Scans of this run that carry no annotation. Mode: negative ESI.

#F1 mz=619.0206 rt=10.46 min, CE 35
[
	387.026/38
	373.010/87
	305.023/154
	291.007/218
	223.020/122
	209.004/99
	142.020/18
	141.017/999
	128.004/11
	127.001/659
]

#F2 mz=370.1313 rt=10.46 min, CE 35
[
	206.125/382
	141.017/73
	125.125/15
	124.122/999
	124.001/24
	59.014/157
]

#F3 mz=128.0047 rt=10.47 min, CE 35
[
	121.909/12
	60.017/294
	59.014/248
	46.001/360
	45.993/999
	44.998/672
	42.037/10
]

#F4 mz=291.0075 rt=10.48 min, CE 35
[
	284.139/22
	269.915/21
	269.742/27
	142.020/264
	141.017/187
	129.005/21
	128.004/398
	127.001/528
	60.017/336
	59.014/999
]

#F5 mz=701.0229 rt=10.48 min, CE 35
[
	455.013/24
	387.025/102
	373.009/162
	305.022/197
	291.007/228
	223.019/136
	209.004/101
	142.020/11
	141.017/999
	127.001/526
]

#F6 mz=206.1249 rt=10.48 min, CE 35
[
	124.122/999
	59.014/82
	41.998/87
]

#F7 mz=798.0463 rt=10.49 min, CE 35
[
	470.032/33
	469.029/41
	388.029/99
	387.026/159
	306.026/96
	305.023/224
	224.023/36
	223.020/122
	142.020/175
	141.017/999
]

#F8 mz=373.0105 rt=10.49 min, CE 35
[
	250.849/25
	210.007/24
	143.021/34
	142.020/446
	141.017/592
	129.005/35
	128.004/477
	127.001/999
	60.017/204
	59.014/832
]

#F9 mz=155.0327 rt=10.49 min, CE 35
[
	76.970/12
	73.029/248
	59.014/999
]

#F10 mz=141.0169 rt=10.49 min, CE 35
[
	59.014/999
]

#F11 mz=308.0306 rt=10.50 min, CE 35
[
	252.986/42
	144.024/170
	143.021/227
	142.020/275
	141.017/226
	62.021/111
	61.988/81
	61.018/314
	60.017/279
	59.014/999
]

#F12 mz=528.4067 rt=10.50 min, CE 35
[
	403.032/49
	342.864/52
	333.076/49
	282.976/158
	201.025/67
	200.972/153
	141.017/260
	118.969/999
	116.972/430
	98.902/50
]

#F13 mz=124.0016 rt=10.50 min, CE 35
[
	59.014/30
	41.998/999
]

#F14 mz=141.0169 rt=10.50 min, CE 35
[
	60.017/991
	59.014/999
]

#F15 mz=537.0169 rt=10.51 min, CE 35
[
	306.026/63
	292.011/125
	291.007/117
	224.023/59
	223.020/79
	209.004/108
	142.020/386
	141.017/999
	128.004/214
	127.001/853
]

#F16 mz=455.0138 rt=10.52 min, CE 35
[
	305.023/15
	291.007/50
	223.020/68
	209.004/107
	142.020/18
	141.017/999
	128.004/14
	127.001/975
	59.014/436
]

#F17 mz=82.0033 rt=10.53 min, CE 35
[
	70.098/285
	66.012/296
	48.055/268
	48.008/261
	41.014/999
]

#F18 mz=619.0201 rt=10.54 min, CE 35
[
	387.026/36
	373.010/95
	305.023/166
	291.007/228
	223.020/118
	209.004/108
	142.020/19
	141.017/999
	127.001/638
]

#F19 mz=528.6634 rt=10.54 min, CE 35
[
	378.959/77
	369.375/74
	357.391/74
	283.263/89
	282.975/188
	201.025/111
	200.972/109
	141.016/272
	118.969/999
	116.972/149
]

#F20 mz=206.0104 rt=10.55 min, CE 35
[
	124.122/98
	124.007/999
	106.981/13
	80.965/12
	79.957/579
	59.014/14
	41.998/29
]

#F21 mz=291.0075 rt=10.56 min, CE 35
[
	141.017/342
	127.001/773
	59.014/999
]

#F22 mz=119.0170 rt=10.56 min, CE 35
[
	59.014/999
]

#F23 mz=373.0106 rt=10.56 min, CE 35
[
	223.019/14
	209.004/40
	142.020/13
	141.017/779
	128.004/15
	127.001/999
	59.014/659
]

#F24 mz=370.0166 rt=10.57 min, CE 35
[
	206.125/12
	206.010/105
	141.017/19
	124.122/28
	124.007/999
	79.957/22
	59.014/34
]

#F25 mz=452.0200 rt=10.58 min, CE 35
[
	288.013/14
	206.125/16
	206.010/385
	141.017/64
	124.122/20
	124.007/999
	79.957/11
	59.014/39
]

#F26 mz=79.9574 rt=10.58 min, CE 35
[
	79.957/999
	57.068/43
	54.536/44
	50.040/47
	46.642/46
	44.621/46
	44.307/42
	43.642/49
]

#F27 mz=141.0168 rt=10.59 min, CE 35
[
	59.014/999
]

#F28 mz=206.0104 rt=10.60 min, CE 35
[
	141.017/23
	127.001/148
	124.007/184
	79.957/81
	61.988/141
	59.014/999
	44.998/959
]

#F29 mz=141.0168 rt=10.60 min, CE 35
[
	60.017/977
	59.014/999
]

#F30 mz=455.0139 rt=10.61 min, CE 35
[
	305.023/17
	291.007/65
	223.020/68
	209.004/102
	142.020/12
	141.017/999
	128.004/11
	127.001/969
	59.014/449
]

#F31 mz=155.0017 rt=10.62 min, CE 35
[
	76.970/17
	73.029/54
	59.014/999
]

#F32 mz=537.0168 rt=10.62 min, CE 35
[
	373.010/22
	305.022/90
	292.011/10
	291.007/177
	223.019/108
	209.004/129
	142.020/19
	141.017/999
	127.001/767
]

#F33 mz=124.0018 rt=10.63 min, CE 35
[
	79.957/999
	64.970/13
	41.998/269
]

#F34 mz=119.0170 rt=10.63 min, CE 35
[
	59.014/999
]

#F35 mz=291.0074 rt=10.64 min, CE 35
[
	141.017/324
	127.001/735
	59.014/999
]

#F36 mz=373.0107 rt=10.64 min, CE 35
[
	209.004/37
	204.104/17
	195.224/17
	142.020/22
	141.017/847
	128.035/22
	127.001/999
	91.022/42
	60.017/16
	59.014/812
]

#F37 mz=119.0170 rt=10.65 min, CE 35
[
	102.027/45
	78.967/12
	77.054/999
	61.018/196
	60.017/21
	59.014/218
]

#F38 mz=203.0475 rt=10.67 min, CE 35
[
	143.026/15
	121.044/736
	102.027/71
	77.054/999
]

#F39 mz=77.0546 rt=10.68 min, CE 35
[
	77.054/509
	59.014/999
	50.728/14
]

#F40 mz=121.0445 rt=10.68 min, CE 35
[
	103.031/53
	94.030/21
	78.058/999
	77.054/361
	62.021/17
	61.018/18
	60.017/14
	59.014/20
	57.028/10
	40.019/18
]

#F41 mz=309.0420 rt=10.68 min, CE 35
[
	309.041/93
	307.029/20
	240.048/45
	145.030/17
	144.029/12
	143.026/999
	141.013/42
	123.003/16
	77.054/59
]

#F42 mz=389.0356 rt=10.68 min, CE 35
[
	307.032/61
	226.032/17
	225.029/642
	144.029/19
	143.026/999
	141.017/31
	77.054/17
	59.014/53
]

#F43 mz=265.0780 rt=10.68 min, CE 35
[
	121.044/999
	112.985/13
	102.027/42
	77.054/470
]

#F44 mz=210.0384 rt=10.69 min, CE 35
[
	128.035/999
	105.936/45
	77.055/12
	59.014/21
]

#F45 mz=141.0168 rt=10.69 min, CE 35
[
	59.014/999
]

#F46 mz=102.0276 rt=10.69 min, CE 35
[
	102.027/11
	59.014/58
	41.998/999
]

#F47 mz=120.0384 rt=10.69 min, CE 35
[
	120.038/22
	76.048/204
	60.017/999
	59.014/941
]

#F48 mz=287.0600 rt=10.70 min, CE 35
[
	143.026/38
	121.044/999
	102.027/47
	77.054/384
	59.014/65
]

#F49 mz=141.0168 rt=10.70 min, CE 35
[
	60.017/999
	59.014/978
	41.998/12
]

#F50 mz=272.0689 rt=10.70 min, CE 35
[
	128.035/86
	121.044/999
	102.027/44
	77.054/407
]

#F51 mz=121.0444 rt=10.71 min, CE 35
[
	94.981/65
	90.017/41
	80.989/47
	79.957/243
	79.059/999
	78.058/101
	77.054/964
	44.981/46
]

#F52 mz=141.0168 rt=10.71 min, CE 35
[
	99.081/10
	94.022/10
	83.050/13
	77.055/24
	61.018/960
	60.017/116
	59.014/999
	57.034/12
	44.998/50
]

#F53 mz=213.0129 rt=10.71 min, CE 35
[
	128.035/186
	61.988/999
]

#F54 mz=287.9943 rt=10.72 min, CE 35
[
	227.974/20
	203.973/18
	185.962/12
	143.952/40
	124.122/14
	124.007/26
	122.048/42
	121.044/54
	77.055/18
	59.014/999
]

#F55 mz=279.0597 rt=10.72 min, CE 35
[
	178.983/12
	128.035/999
]

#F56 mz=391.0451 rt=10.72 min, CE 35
[
	309.042/750
	307.029/95
	240.048/170
	227.033/67
	225.028/58
	145.030/45
	144.029/52
	143.026/999
	82.933/42
	77.054/41
]

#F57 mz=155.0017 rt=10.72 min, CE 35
[
	76.970/16
	73.029/22
	59.014/999
]

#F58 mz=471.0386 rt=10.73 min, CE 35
[
	389.034/10
	308.035/15
	307.032/305
	226.032/35
	225.029/999
	144.030/19
	143.026/809
	141.017/57
	61.988/11
	59.014/52
]

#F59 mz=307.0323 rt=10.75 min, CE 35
[
	239.070/10
	225.029/163
	143.026/999
	142.020/14
	141.017/52
	77.054/47
	61.988/11
	61.018/34
	60.017/13
	59.014/153
]

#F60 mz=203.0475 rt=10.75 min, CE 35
[
	143.026/36
	139.042/29
	133.133/25
	121.044/726
	102.027/63
	77.054/999
	59.015/25
	59.014/114
	47.907/29
	43.916/31
]

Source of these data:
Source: Homo sapiens
Instrument: Thermo Orbitrap Fusion Lumos Tribrid
Preparation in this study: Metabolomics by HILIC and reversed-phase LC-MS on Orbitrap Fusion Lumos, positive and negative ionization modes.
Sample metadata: method: HILIC negative mode; material: CAR-T cells; treatment: untreated control; health: leukemia, short-term responder to CD19 CAR T therapy
Data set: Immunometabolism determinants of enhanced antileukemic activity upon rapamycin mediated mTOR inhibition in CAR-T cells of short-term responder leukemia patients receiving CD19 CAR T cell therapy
